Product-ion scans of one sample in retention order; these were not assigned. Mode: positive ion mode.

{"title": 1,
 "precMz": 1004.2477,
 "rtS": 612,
 "ms2": [[158.966, 17], [223.063, 20], [226.957, 19], [285.008, 14], [297.078, 14], [298.079, 15], [299.059, 36], [300.064, 27], [301.057, 22], [355.064, 73], [356.073, 60], [357.014, 16], [357.064, 41], [358.039, 14], [358.077, 14], [359.020, 45], [360.023, 34], [361.020, 35], [371.097, 40], [372.100, 35], [373.076, 30], [373.095, 32], [429.082, 20], [430.067, 17], [431.082, 26], [445.121, 22], [448.094, 15], [1004.248, 1000]]}

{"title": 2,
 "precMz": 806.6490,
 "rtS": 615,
 "ms2": [[132.106, 54], [158.962, 58], [184.072, 91], [237.077, 75], [242.839, 48], [264.262, 99], [270.980, 78], [544.111, 45], [667.477, 89], [667.523, 189], [668.542, 217], [669.522, 65], [671.594, 46], [806.649, 1000]]}

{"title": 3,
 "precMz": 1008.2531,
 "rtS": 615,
 "ms2": [[158.963, 30], [226.944, 59], [1004.240, 394], [1005.016, 34], [1005.249, 1000], [1006.053, 82], [1006.245, 699], [1008.243, 169]]}

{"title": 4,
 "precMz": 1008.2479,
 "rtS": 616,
 "ms2": [[158.965, 41], [218.919, 32], [226.960, 67], [806.664, 34], [828.637, 31], [1003.200, 82], [1003.267, 49], [1004.046, 34], [1004.257, 694], [1005.051, 52], [1005.247, 1000], [1005.862, 34], [1005.961, 42], [1006.008, 31], [1006.081, 63], [1006.136, 112], [1006.253, 786], [1008.240, 211]]}

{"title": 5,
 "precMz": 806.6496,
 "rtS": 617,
 "ms2": [[223.062, 33], [237.077, 1000], [238.080, 182], [239.080, 88], [311.088, 47], [355.070, 52], [667.488, 49], [806.656, 242]]}

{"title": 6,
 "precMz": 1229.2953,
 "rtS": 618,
 "ms2": [[223.064, 40], [226.956, 105], [297.087, 48], [299.047, 51], [299.088, 55], [355.067, 43], [356.075, 52], [371.098, 83], [373.107, 45], [374.082, 39], [375.061, 40], [430.094, 38], [468.115, 48], [507.077, 42], [508.102, 41], [509.078, 43], [541.110, 175], [542.067, 40], [542.133, 162], [543.116, 76], [544.127, 71], [603.094, 57], [615.151, 79], [616.145, 48], [689.112, 41], [1227.114, 78], [1227.291, 633], [1229.292, 1000]]}

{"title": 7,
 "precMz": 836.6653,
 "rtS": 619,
 "ms2": [[95.087, 60], [148.997, 76], [224.074, 74], [226.952, 135], [241.036, 58], [294.935, 62], [299.050, 96], [328.879, 56], [355.058, 211], [358.067, 58], [359.020, 55], [361.279, 58], [373.086, 62], [430.054, 55], [652.426, 64], [652.600, 58], [832.680, 79], [833.661, 84], [836.656, 1000]]}

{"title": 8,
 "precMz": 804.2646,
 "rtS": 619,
 "ms2": [[145.078, 48], [148.924, 46], [158.958, 73], [181.062, 49], [223.067, 77], [226.943, 79], [236.994, 55], [237.018, 42], [237.079, 1000], [238.058, 54], [238.083, 160], [239.080, 219], [242.929, 47], [264.268, 115], [311.083, 99], [313.098, 52], [324.883, 43], [361.244, 45], [440.320, 47], [475.944, 43], [667.521, 159], [668.535, 58]]}

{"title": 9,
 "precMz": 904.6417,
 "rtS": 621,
 "ms2": [[164.926, 64], [216.920, 87], [226.936, 154], [299.066, 49], [355.082, 74], [359.036, 101], [429.147, 50], [465.132, 51], [604.477, 52], [667.512, 52], [700.981, 48], [836.500, 83], [836.658, 1000], [837.604, 155], [837.678, 410], [838.474, 79], [838.596, 102], [838.668, 155], [901.080, 50], [901.179, 60], [903.139, 48]]}

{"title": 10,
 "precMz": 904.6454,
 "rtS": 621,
 "ms2": [[107.968, 47], [135.005, 61], [159.969, 56], [216.928, 72], [225.045, 39], [226.951, 215], [233.231, 46], [268.972, 43], [294.929, 54], [299.067, 46], [355.075, 137], [359.022, 44], [362.900, 88], [429.059, 43], [430.917, 65], [432.197, 39], [498.920, 42], [836.657, 1000], [837.659, 463], [838.665, 162], [839.659, 39], [901.231, 43]]}

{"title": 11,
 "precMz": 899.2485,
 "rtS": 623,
 "ms2": [[158.962, 44], [167.059, 43], [169.031, 37], [175.134, 39], [223.062, 39], [226.935, 40], [226.956, 68], [252.870, 38], [285.011, 91], [296.016, 35], [299.044, 53], [352.898, 37], [355.061, 74], [356.071, 66], [357.064, 204], [358.052, 54], [359.024, 97], [360.012, 52], [362.006, 69], [372.056, 36], [373.090, 61], [827.693, 36], [836.647, 183], [837.681, 38], [896.889, 38], [897.060, 68], [897.253, 885], [899.250, 1000]]}

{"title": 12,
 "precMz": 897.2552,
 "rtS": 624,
 "ms2": [[167.058, 106], [223.065, 82], [225.042, 72], [239.091, 83], [285.005, 89], [299.061, 240], [300.066, 129], [301.055, 90], [302.059, 49], [303.024, 56], [355.069, 375], [356.070, 231], [357.068, 288], [358.061, 98], [359.026, 167], [360.026, 101], [361.012, 77], [371.101, 93], [372.098, 90], [373.078, 103], [374.083, 49], [416.033, 59], [429.084, 51], [430.087, 61], [431.084, 57], [836.661, 67], [837.656, 46], [897.252, 1000]]}

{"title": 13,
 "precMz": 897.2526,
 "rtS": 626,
 "ms2": [[167.053, 70], [168.050, 73], [226.952, 75], [239.095, 89], [285.009, 105], [286.004, 67], [299.060, 267], [300.058, 128], [301.058, 178], [355.061, 432], [356.068, 398], [357.009, 63], [357.069, 197], [358.064, 99], [359.024, 247], [360.030, 219], [361.017, 145], [371.097, 80], [373.074, 100], [374.081, 84], [375.045, 62], [429.066, 63], [429.089, 87], [430.095, 109], [836.628, 87], [836.660, 88], [837.668, 63], [897.253, 1000]]}

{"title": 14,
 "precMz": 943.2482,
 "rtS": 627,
 "ms2": [[167.048, 68], [223.062, 135], [225.042, 101], [237.081, 302], [238.079, 160], [239.083, 110], [285.010, 53], [287.004, 74], [299.060, 248], [300.057, 76], [301.060, 147], [303.023, 55], [355.069, 436], [356.070, 275], [357.066, 304], [358.069, 90], [359.027, 325], [360.027, 158], [361.027, 114], [371.099, 147], [372.101, 126], [373.084, 140], [429.082, 103], [430.086, 100], [431.086, 98], [432.083, 75], [445.114, 61], [943.240, 1000]]}

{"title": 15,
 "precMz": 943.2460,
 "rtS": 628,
 "ms2": [[167.054, 122], [223.069, 61], [225.043, 88], [237.076, 412], [238.081, 176], [239.081, 139], [284.994, 82], [286.017, 67], [299.060, 210], [300.064, 95], [301.059, 108], [355.013, 68], [355.065, 453], [356.070, 373], [357.019, 70], [357.064, 262], [358.061, 73], [359.030, 162], [360.027, 141], [361.023, 183], [371.097, 143], [372.099, 116], [373.096, 145], [374.081, 110], [429.080, 98], [430.081, 99], [431.082, 122], [943.239, 1000]]}

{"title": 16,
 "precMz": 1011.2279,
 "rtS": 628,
 "ms2": [[151.019, 139], [225.043, 109], [373.069, 210], [374.077, 96], [446.998, 133], [447.088, 853], [448.097, 328], [449.093, 215], [467.095, 190], [521.107, 331], [522.112, 139], [541.049, 153], [541.118, 733], [542.116, 344], [543.099, 151], [615.140, 256], [617.130, 211], [943.154, 348], [943.238, 1000], [944.031, 89], [944.234, 893], [945.094, 142], [945.242, 692], [946.235, 537], [947.127, 105], [947.255, 225], [1007.216, 88], [1008.257, 109]]}

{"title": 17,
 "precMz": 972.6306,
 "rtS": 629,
 "ms2": [[137.098, 51], [160.135, 51], [164.928, 63], [226.962, 52], [346.015, 59], [355.066, 62], [362.926, 104], [401.111, 53], [430.873, 61], [430.929, 77], [451.085, 49], [543.121, 57], [836.438, 52], [836.582, 301], [836.652, 1000], [837.671, 592], [838.648, 104], [838.687, 124]]}

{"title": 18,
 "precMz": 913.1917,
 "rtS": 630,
 "ms2": [[167.058, 74], [223.062, 134], [224.067, 69], [225.045, 74], [284.986, 45], [285.010, 100], [286.003, 46], [297.083, 91], [299.061, 192], [300.060, 103], [301.055, 114], [303.010, 52], [355.070, 330], [356.066, 163], [357.019, 52], [357.063, 177], [358.070, 84], [359.025, 172], [360.035, 112], [361.026, 76], [371.099, 125], [372.098, 45], [373.078, 116], [374.095, 50], [429.085, 104], [430.078, 50], [431.083, 64], [913.194, 1000]]}

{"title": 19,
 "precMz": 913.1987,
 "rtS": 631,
 "ms2": [[167.061, 41], [223.063, 104], [224.063, 47], [225.045, 70], [226.042, 28], [285.007, 55], [286.008, 46], [298.080, 31], [299.058, 167], [300.059, 106], [301.055, 76], [303.025, 44], [355.066, 248], [356.066, 171], [357.064, 151], [358.068, 66], [359.028, 148], [360.028, 77], [361.025, 38], [371.099, 93], [372.097, 60], [373.082, 84], [374.083, 29], [429.089, 60], [430.086, 35], [431.085, 64], [447.127, 29], [913.196, 1000]]}

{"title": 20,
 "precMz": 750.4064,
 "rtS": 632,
 "ms2": [[135.005, 40], [158.965, 54], [216.919, 44], [226.955, 56], [239.100, 31], [616.566, 81], [617.484, 44], [693.349, 50], [709.181, 47], [709.232, 74], [709.379, 1000], [710.251, 63], [710.384, 490], [711.307, 71], [711.379, 480], [712.340, 137], [712.382, 152], [713.385, 61], [750.412, 78]]}

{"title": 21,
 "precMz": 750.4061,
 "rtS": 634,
 "ms2": [[226.952, 85], [544.263, 59], [616.507, 51], [616.580, 95], [709.189, 45], [709.247, 76], [709.384, 1000], [710.378, 535], [710.455, 53], [711.303, 140], [711.378, 595], [712.371, 216], [750.403, 46]]}

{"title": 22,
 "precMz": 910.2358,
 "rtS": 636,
 "ms2": [[167.055, 87], [223.060, 290], [224.060, 88], [225.044, 113], [268.983, 67], [284.999, 147], [286.007, 85], [297.070, 144], [299.055, 604], [300.059, 158], [301.061, 62], [303.024, 126], [341.008, 83], [355.069, 1000], [356.067, 326], [357.064, 226], [359.029, 361], [360.020, 120], [361.024, 160], [371.099, 273], [372.081, 99], [373.086, 277], [374.077, 92], [429.082, 220], [430.076, 62], [445.135, 83], [447.096, 64], [838.646, 77]]}

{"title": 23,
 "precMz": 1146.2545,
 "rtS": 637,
 "ms2": [[359.051, 50], [433.072, 51], [467.096, 222], [468.099, 135], [507.094, 79], [508.092, 67], [509.088, 53], [541.117, 1000], [542.116, 481], [543.117, 296], [544.116, 155], [581.109, 333], [582.109, 159], [583.112, 87], [615.136, 280], [616.133, 170], [617.136, 124], [618.122, 49], [655.128, 114], [656.134, 66], [689.147, 47], [690.157, 45], [1077.261, 416], [1078.258, 462], [1079.262, 437], [1080.265, 225], [1081.259, 182], [1082.258, 70]]}

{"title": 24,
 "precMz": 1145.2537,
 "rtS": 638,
 "ms2": [[211.019, 45], [467.099, 234], [468.101, 109], [469.098, 54], [507.087, 137], [508.093, 74], [509.084, 47], [541.114, 1000], [542.118, 503], [543.115, 302], [544.112, 100], [581.108, 364], [582.111, 195], [583.110, 130], [615.135, 329], [616.138, 225], [617.145, 161], [618.136, 57], [655.131, 132], [656.125, 75], [657.124, 50], [689.153, 56], [1077.262, 523], [1078.260, 522], [1079.261, 489], [1080.255, 297], [1081.177, 53], [1081.259, 131]]}

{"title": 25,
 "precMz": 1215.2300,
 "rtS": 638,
 "ms2": [[467.100, 40], [541.111, 112], [542.124, 96], [544.111, 32], [581.117, 40], [583.111, 34], [615.153, 32], [616.134, 33], [655.134, 33], [1077.014, 35], [1077.261, 883], [1078.004, 40], [1078.261, 921], [1079.260, 1000], [1080.013, 37], [1080.090, 36], [1080.262, 590], [1081.266, 317], [1082.271, 116], [1083.252, 39], [1084.266, 36]]}

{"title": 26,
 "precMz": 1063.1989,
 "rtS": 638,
 "ms2": [[239.089, 65], [284.979, 30], [299.060, 61], [355.048, 96], [356.057, 54], [357.050, 33], [359.022, 41], [371.097, 47], [372.112, 30], [373.102, 31], [418.980, 62], [419.983, 51], [429.058, 31], [489.037, 33], [490.060, 38], [491.027, 33], [505.076, 34], [656.018, 31], [1063.209, 1000]]}

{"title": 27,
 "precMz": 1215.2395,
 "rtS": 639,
 "ms2": [[541.116, 88], [542.118, 56], [543.118, 62], [581.103, 71], [582.114, 30], [615.139, 57], [1077.265, 757], [1078.269, 1000], [1079.026, 33], [1079.264, 880], [1080.112, 55], [1080.258, 503], [1081.267, 380], [1082.258, 111], [1083.261, 56]]}

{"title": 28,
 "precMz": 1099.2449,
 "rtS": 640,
 "ms2": [[137.000, 82], [211.013, 77], [239.098, 98], [299.065, 71], [355.061, 65], [359.017, 62], [415.026, 66], [435.063, 62], [467.099, 324], [468.076, 104], [469.112, 100], [507.089, 165], [541.015, 73], [541.118, 1000], [542.029, 84], [542.119, 609], [543.109, 259], [544.110, 161], [581.115, 311], [583.092, 71], [615.141, 325], [616.096, 95], [616.147, 138], [617.140, 97], [618.152, 77], [655.137, 144], [656.129, 123], [689.145, 111]]}

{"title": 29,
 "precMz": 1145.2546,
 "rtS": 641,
 "ms2": [[211.019, 55], [433.078, 43], [467.101, 273], [468.091, 84], [469.097, 62], [507.092, 148], [508.094, 50], [541.118, 1000], [542.120, 471], [543.117, 272], [544.122, 105], [581.112, 362], [582.110, 145], [583.105, 107], [615.141, 311], [616.134, 174], [617.137, 128], [618.133, 43], [655.132, 128], [656.133, 68], [657.125, 58], [689.159, 67], [690.167, 59], [1077.266, 489], [1078.266, 477], [1079.265, 446], [1080.268, 238], [1081.263, 85]]}

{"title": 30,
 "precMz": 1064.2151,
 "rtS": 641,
 "ms2": [[167.055, 43], [224.078, 24], [225.060, 35], [239.095, 56], [273.070, 23], [299.057, 23], [300.058, 24], [355.055, 28], [356.074, 38], [357.068, 42], [359.025, 30], [361.015, 25], [415.034, 32], [430.109, 23], [475.996, 28], [495.004, 34], [653.134, 24], [1064.218, 1000]]}

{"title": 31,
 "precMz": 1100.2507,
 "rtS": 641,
 "ms2": [[137.003, 47], [211.020, 93], [226.950, 46], [286.038, 63], [429.083, 48], [467.099, 292], [468.096, 151], [469.101, 75], [470.103, 50], [507.096, 80], [508.090, 46], [509.071, 56], [540.932, 41], [541.035, 80], [541.118, 1000], [542.120, 628], [543.117, 370], [544.109, 99], [581.109, 254], [582.106, 141], [583.107, 89], [584.099, 53], [615.136, 241], [616.132, 167], [617.132, 145], [618.132, 59], [619.134, 43], [655.131, 119]]}

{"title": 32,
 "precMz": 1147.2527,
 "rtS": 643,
 "ms2": [[433.074, 72], [467.098, 153], [468.086, 78], [469.089, 70], [507.096, 105], [508.104, 66], [541.019, 73], [541.117, 1000], [542.117, 408], [543.120, 309], [544.124, 165], [545.110, 57], [581.109, 347], [582.106, 118], [583.109, 79], [615.141, 310], [616.143, 187], [617.132, 147], [655.130, 160], [656.140, 68], [689.158, 71], [1077.135, 59], [1077.268, 381], [1078.147, 73], [1078.264, 333], [1079.266, 427], [1080.261, 227], [1081.246, 78]]}

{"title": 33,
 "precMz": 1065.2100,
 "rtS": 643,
 "ms2": [[226.945, 44], [239.093, 38], [299.066, 64], [300.060, 36], [304.029, 35], [355.078, 45], [418.847, 37], [429.080, 51], [431.087, 62], [998.734, 75], [1062.844, 41], [1062.912, 59], [1063.094, 155], [1063.210, 688], [1065.220, 1000]]}

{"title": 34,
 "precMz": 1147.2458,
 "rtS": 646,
 "ms2": [[226.944, 77], [285.010, 78], [467.090, 234], [468.101, 104], [507.085, 129], [508.090, 94], [541.113, 1000], [542.120, 504], [543.081, 246], [543.118, 497], [544.117, 204], [581.048, 112], [581.102, 351], [582.112, 152], [583.110, 168], [615.132, 283], [616.131, 214], [617.132, 98], [655.129, 198], [657.130, 82], [658.135, 87], [689.161, 86], [1077.266, 627], [1078.272, 326], [1079.263, 507], [1080.256, 351], [1081.233, 128], [1082.269, 85]]}

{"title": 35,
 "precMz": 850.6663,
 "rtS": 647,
 "ms2": [[135.005, 54], [158.961, 57], [226.934, 36], [356.067, 37], [422.838, 39], [644.221, 32], [645.510, 32], [645.543, 47], [829.688, 36], [850.666, 1000]]}

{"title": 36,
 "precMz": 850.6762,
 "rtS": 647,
 "ms2": [[158.967, 44], [216.924, 23], [226.950, 77], [260.956, 23], [277.059, 23], [361.032, 23], [646.549, 25], [850.678, 1000]]}

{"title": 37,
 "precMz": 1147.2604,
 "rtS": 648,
 "ms2": [[359.063, 86], [467.097, 290], [468.105, 144], [507.097, 165], [508.108, 115], [541.122, 1000], [542.122, 404], [543.115, 319], [581.114, 388], [582.122, 136], [583.119, 164], [615.109, 155], [615.149, 249], [616.128, 246], [617.132, 135], [655.133, 111], [656.143, 119], [689.169, 109], [1077.234, 306], [1077.281, 333], [1078.135, 103], [1078.254, 210], [1078.337, 103], [1079.215, 182], [1079.274, 343], [1080.286, 293], [1081.232, 103], [1081.284, 167]]}

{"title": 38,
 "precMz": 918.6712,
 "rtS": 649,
 "ms2": [[158.966, 72], [226.931, 63], [226.956, 236], [294.954, 59], [848.674, 58], [850.621, 405], [850.682, 1000], [851.674, 556], [852.582, 82], [852.703, 197], [853.679, 104], [853.709, 143], [915.191, 119], [916.103, 52], [916.191, 163]]}

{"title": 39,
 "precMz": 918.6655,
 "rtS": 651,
 "ms2": [[135.001, 46], [158.968, 80], [216.920, 47], [225.033, 59], [226.949, 118], [270.981, 48], [355.034, 63], [506.314, 45], [507.281, 43], [576.956, 43], [850.504, 86], [850.678, 1000], [851.550, 57], [851.676, 857], [852.615, 100], [852.685, 250], [872.624, 55], [872.679, 43], [899.790, 45], [914.204, 49], [915.220, 98], [916.172, 107], [916.211, 77]]}

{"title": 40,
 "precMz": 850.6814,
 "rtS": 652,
 "ms2": [[134.999, 11], [226.956, 13], [233.086, 10], [242.846, 12], [362.936, 11], [484.347, 10], [598.524, 11], [850.680, 1000]]}

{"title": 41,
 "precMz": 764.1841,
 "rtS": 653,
 "ms2": [[167.057, 333], [169.060, 82], [225.038, 157], [239.071, 77], [239.096, 313], [240.100, 189], [241.087, 194], [242.098, 87], [283.045, 131], [299.062, 319], [300.064, 368], [301.056, 395], [302.054, 166], [344.983, 84], [355.068, 90], [356.065, 73], [357.070, 135], [358.069, 104], [359.030, 216], [360.024, 188], [361.031, 271], [362.020, 120], [416.025, 171], [417.034, 167], [418.034, 91], [431.088, 146], [432.090, 121], [764.186, 1000]]}

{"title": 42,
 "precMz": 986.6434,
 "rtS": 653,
 "ms2": [[226.950, 201], [297.053, 71], [301.059, 61], [359.026, 53], [375.084, 57], [490.963, 61], [850.544, 126], [850.688, 1000], [851.687, 547], [852.687, 245], [853.697, 70], [982.723, 55]]}

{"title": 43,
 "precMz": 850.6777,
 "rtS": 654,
 "ms2": [[132.992, 10], [305.027, 10], [315.010, 10], [485.321, 13], [515.045, 10], [670.623, 15], [763.180, 12], [850.676, 1000]]}

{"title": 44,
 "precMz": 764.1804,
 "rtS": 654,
 "ms2": [[167.056, 237], [168.057, 69], [169.052, 91], [225.043, 94], [226.044, 64], [227.042, 58], [239.091, 162], [241.096, 72], [285.011, 52], [299.062, 338], [300.063, 214], [301.058, 289], [302.058, 118], [345.975, 54], [355.069, 95], [356.069, 74], [357.066, 96], [359.028, 139], [360.027, 140], [361.025, 166], [362.028, 81], [416.039, 56], [417.039, 81], [418.036, 67], [430.090, 65], [432.080, 72], [507.100, 51], [764.179, 1000]]}

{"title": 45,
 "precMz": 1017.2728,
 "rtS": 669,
 "ms2": [[223.063, 233], [225.049, 166], [226.047, 156], [237.077, 1000], [238.081, 412], [239.079, 238], [297.086, 165], [299.059, 661], [300.061, 236], [301.054, 269], [355.073, 945], [356.069, 671], [357.061, 702], [358.072, 138], [359.027, 515], [360.020, 240], [361.020, 266], [371.100, 294], [372.100, 239], [373.080, 296], [374.087, 133], [375.056, 117], [429.087, 588], [430.084, 244], [431.087, 312], [445.127, 135], [447.103, 122], [1017.276, 869]]}

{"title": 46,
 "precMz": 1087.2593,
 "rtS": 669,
 "ms2": [[373.057, 160], [447.091, 252], [448.090, 206], [467.081, 132], [467.115, 216], [468.082, 100], [468.111, 142], [521.106, 646], [522.103, 395], [523.113, 293], [524.107, 107], [541.126, 832], [542.123, 391], [543.105, 335], [544.095, 106], [545.130, 120], [595.131, 196], [615.134, 179], [616.143, 186], [617.141, 115], [1017.272, 1000], [1018.263, 843], [1019.130, 140], [1019.271, 833], [1020.201, 228], [1020.257, 495], [1021.273, 296], [1022.255, 144]]}

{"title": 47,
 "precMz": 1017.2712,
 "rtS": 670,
 "ms2": [[167.056, 106], [224.065, 102], [225.042, 189], [237.078, 933], [238.080, 228], [239.094, 293], [285.009, 138], [299.059, 477], [300.063, 191], [301.060, 222], [355.072, 867], [356.073, 485], [357.073, 505], [358.071, 151], [359.029, 401], [360.031, 217], [361.029, 252], [371.098, 269], [372.103, 191], [373.087, 256], [374.087, 102], [415.034, 121], [429.084, 279], [430.092, 203], [431.090, 146], [446.116, 117], [447.105, 109], [1017.273, 1000]]}

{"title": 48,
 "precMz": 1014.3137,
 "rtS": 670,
 "ms2": [[167.054, 108], [223.065, 292], [225.046, 150], [237.082, 778], [238.084, 250], [239.092, 217], [285.007, 133], [297.085, 94], [299.062, 514], [300.064, 234], [301.062, 137], [355.069, 1000], [356.077, 455], [357.072, 196], [359.028, 504], [360.027, 130], [361.029, 89], [371.103, 564], [372.099, 177], [373.083, 257], [374.086, 112], [415.029, 111], [429.090, 536], [430.080, 127], [431.083, 144], [445.117, 169], [446.124, 86], [447.116, 98]]}

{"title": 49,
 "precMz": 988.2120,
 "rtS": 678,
 "ms2": [[167.051, 79], [223.062, 141], [224.061, 70], [225.036, 115], [226.055, 72], [285.009, 133], [297.075, 70], [299.053, 260], [300.070, 142], [301.058, 129], [355.067, 523], [356.070, 278], [357.063, 328], [358.060, 139], [359.029, 255], [360.028, 141], [361.027, 197], [362.024, 73], [371.095, 164], [373.100, 184], [374.099, 105], [375.075, 108], [429.086, 99], [431.083, 173], [432.085, 106], [447.114, 94], [850.688, 110], [988.215, 1000]]}

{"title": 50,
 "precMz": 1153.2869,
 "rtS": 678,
 "ms2": [[223.064, 125], [225.039, 58], [239.088, 69], [285.000, 77], [297.074, 69], [299.053, 148], [300.061, 104], [301.054, 104], [355.065, 338], [356.071, 273], [356.995, 58], [357.070, 243], [358.067, 108], [359.034, 117], [360.032, 88], [361.030, 99], [371.103, 281], [372.097, 166], [373.094, 184], [429.082, 163], [430.084, 131], [431.087, 148], [432.082, 65], [445.113, 79], [446.112, 84], [447.104, 84], [1151.285, 954], [1153.288, 1000]]}

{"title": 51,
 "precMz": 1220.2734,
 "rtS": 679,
 "ms2": [[211.021, 88], [467.101, 271], [468.102, 158], [469.081, 116], [541.121, 1000], [542.119, 480], [543.118, 434], [544.115, 107], [581.115, 106], [583.121, 107], [615.140, 411], [616.125, 148], [617.133, 113], [655.124, 375], [656.131, 151], [657.116, 121], [658.133, 87], [689.158, 108], [690.163, 84], [691.135, 84], [729.144, 109], [730.163, 86], [1151.287, 409], [1152.170, 72], [1152.285, 401], [1153.274, 477], [1154.282, 270], [1155.280, 152]]}

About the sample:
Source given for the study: animalia
Instrument: maXis
Preparation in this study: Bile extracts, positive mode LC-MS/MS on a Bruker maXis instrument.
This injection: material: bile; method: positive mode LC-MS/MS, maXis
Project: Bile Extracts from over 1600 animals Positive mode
